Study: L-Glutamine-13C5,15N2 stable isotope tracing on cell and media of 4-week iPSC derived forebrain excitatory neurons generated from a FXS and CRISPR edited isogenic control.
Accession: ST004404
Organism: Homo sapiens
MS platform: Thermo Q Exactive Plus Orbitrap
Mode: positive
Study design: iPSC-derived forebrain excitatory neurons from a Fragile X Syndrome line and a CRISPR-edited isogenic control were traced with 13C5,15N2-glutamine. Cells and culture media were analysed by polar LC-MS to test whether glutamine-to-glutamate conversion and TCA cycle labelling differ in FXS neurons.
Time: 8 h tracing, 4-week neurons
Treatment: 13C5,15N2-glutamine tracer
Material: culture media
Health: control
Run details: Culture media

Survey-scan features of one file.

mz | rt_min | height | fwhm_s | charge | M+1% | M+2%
365.207 | 11.25 | 3.7e4 | 9 | - | - | -
380.858 | 11.25 | 3.5e4 | 32 | - | - | -
230.175 | 11.25 | 2.7e4 | 17 | - | - | -
284.961 | 11.27 | 5.1e4 | 93 | - | - | -
97.065 | 11.27 | 3.7e4 | 49 | - | - | -
105.034 | 11.27 | 3.5e4 | 25 | - | - | -
279.101 | 11.27 | 3.5e4 | 12 | - | - | -
115.076 | 11.27 | 3.3e4 | 13 | - | - | -
108.056 | 11.27 | 2.9e4 | 17 | - | - | -
189.123 | 11.29 | 3.0e4 | 12 | - | - | -
262.907 | 11.32 | 2.4e5 | 89 | - | - | -
205.086 | 11.32 | 4.8e4 | 87 | - | - | -
179.118 | 11.32 | 3.0e4 | 29 | - | - | -
112.040 | 11.34 | 4.8e4 | 17 | - | - | -
225.196 | 11.34 | 3.5e4 | 15 | - | - | -
139.098 | 11.34 | 3.0e4 | 32 | - | - | -
188.092 | 11.34 | 2.9e4 | 12 | - | - | -
195.088 | 11.34 | 2.6e4 | 7 | - | - | -
183.975 | 11.37 | 1.9e5 | 93 | - | - | -
178.036 | 11.37 | 5.0e4 | 96 | - | - | -
212.212 | 11.37 | 3.9e4 | 82 | - | - | -
143.118 | 11.37 | 3.3e4 | 22 | - | - | -
154.134 | 11.37 | 2.8e4 | 19 | - | - | -
185.129 | 11.42 | 1.1e5 | 25 | - | - | -
261.952 | 11.42 | 4.5e4 | 61 | - | - | -
83.050 | 11.42 | 4.4e4 | 102 | - | - | -
209.190 | 11.42 | 4.2e4 | 57 | - | - | -
108.045 | 11.42 | 4.2e4 | 44 | - | - | -
170.093 | 11.42 | 4.2e4 | 48 | - | - | -
126.103 | 11.42 | 4.0e4 | 19 | - | - | -
340.268 | 11.42 | 3.9e4 | 54 | - | - | -
70.066 | 11.44 | 4.0e5 | 196 | - | - | -
369.250 | 11.44 | 2.2e5 | 17 | 1 | 21 | -
424.102 | 11.44 | 7.9e4 | 16 | - | - | -
281.939 | 11.44 | 6.2e4 | 94 | - | - | -
310.216 | 11.44 | 3.3e4 | 15 | - | - | -
126.078 | 11.44 | 2.7e4 | 9 | - | - | -
234.149 | 11.46 | 3.9e4 | 13 | - | - | -
173.117 | 11.46 | 3.6e4 | 12 | - | - | -
306.075 | 11.49 | 5.3e4 | 12 | - | - | -
281.164 | 11.49 | 5.0e4 | 48 | - | - | -
209.139 | 11.49 | 4.4e4 | 115 | - | - | -
98.985 | 11.49 | 3.6e4 | 10 | - | - | -
142.026 | 11.49 | 3.6e4 | 15 | - | - | -
160.181 | 11.49 | 3.5e4 | 25 | - | - | -
145.934 | 11.51 | 3.8e4 | 28 | - | - | -
133.097 | 11.54 | 5.5e5 | 20 | - | - | -
107.086 | 11.54 | 3.8e4 | 22 | - | - | -
328.296 | 11.54 | 3.0e4 | 16 | - | - | -
174.149 | 11.56 | 3.6e4 | 32 | - | - | -
183.113 | 11.56 | 3.5e4 | 19 | - | - | -
76.040 | 11.59 | 5.7e4 | 25 | - | - | -
221.074 | 11.59 | 4.6e4 | 61 | - | - | -
359.916 | 11.59 | 3.4e4 | 41 | - | - | -
127.123 | 11.59 | 3.1e4 | 23 | - | - | -
96.056 | 11.59 | 3.1e4 | 6 | - | - | -
197.092 | 11.59 | 2.8e4 | 25 | - | - | -
179.129 | 11.61 | 1.4e5 | 19 | - | - | -
212.085 | 11.61 | 5.9e4 | 33 | - | - | -
167.154 | 11.61 | 4.1e4 | 76 | - | - | -
238.180 | 11.61 | 4.0e4 | 25 | - | - | -
168.113 | 11.61 | 3.6e4 | 15 | - | - | -
172.146 | 11.61 | 3.3e4 | 16 | - | - | -
357.249 | 11.63 | 2.4e5 | 20 | 1 | 23 | -
121.076 | 11.63 | 4.8e4 | 112 | - | - | -
152.057 | 11.63 | 3.8e4 | 26 | - | - | -
254.175 | 11.63 | 3.5e4 | 12 | - | - | -
230.175 | 11.63 | 3.2e4 | 16 | - | - | -
365.207 | 11.63 | 3.1e4 | 20 | - | - | -
113.104 | 11.63 | 3.1e4 | 10 | - | - | -
157.170 | 11.66 | 1.8e5 | 45 | - | - | -
123.081 | 11.66 | 4.5e4 | 50 | - | - | -
157.989 | 11.66 | 4.0e4 | 17 | - | - | -
140.021 | 11.66 | 3.2e4 | 36 | - | - | -
181.122 | 11.68 | 3.6e4 | 16 | - | - | -
94.046 | 11.71 | 5.9e4 | 97 | - | - | -
197.129 | 11.71 | 5.3e4 | 90 | - | - | -
133.086 | 11.71 | 4.5e4 | 26 | - | - | -
216.123 | 11.71 | 4.2e4 | 109 | - | - | -
105.034 | 11.71 | 3.8e4 | 17 | - | - | -
179.093 | 11.71 | 3.8e4 | 15 | - | - | -
180.138 | 11.71 | 3.6e4 | 29 | - | - | -
123.117 | 11.71 | 3.5e4 | 13 | - | - | -
285.200 | 11.71 | 3.5e4 | 15 | - | - | -
115.051 | 11.73 | 4.8e4 | 12 | - | - | -
135.117 | 11.73 | 4.3e4 | 12 | - | - | -
212.165 | 11.73 | 3.7e4 | 12 | - | - | -
319.898 | 11.73 | 3.3e4 | 26 | - | - | -
213.639 | 11.76 | 4.6e4 | 12 | - | - | -
405.009 | 11.76 | 4.5e4 | 13 | - | - | -
203.184 | 11.76 | 4.5e4 | 10 | - | - | -
260.011 | 11.76 | 4.1e4 | 22 | - | - | -
220.206 | 11.76 | 3.1e4 | 12 | - | - | -
161.129 | 11.78 | 1.9e5 | 19 | - | - | -
191.180 | 11.78 | 5.7e4 | 76 | - | - | -
199.015 | 11.78 | 3.6e4 | 13 | - | - | -
214.216 | 11.78 | 3.2e4 | 13 | - | - | -
240.143 | 11.78 | 3.2e4 | 20 | - | - | -
170.081 | 11.78 | 2.8e4 | 10 | - | - | -
523.998 | 11.80 | 9.1e4 | 20 | - | - | -
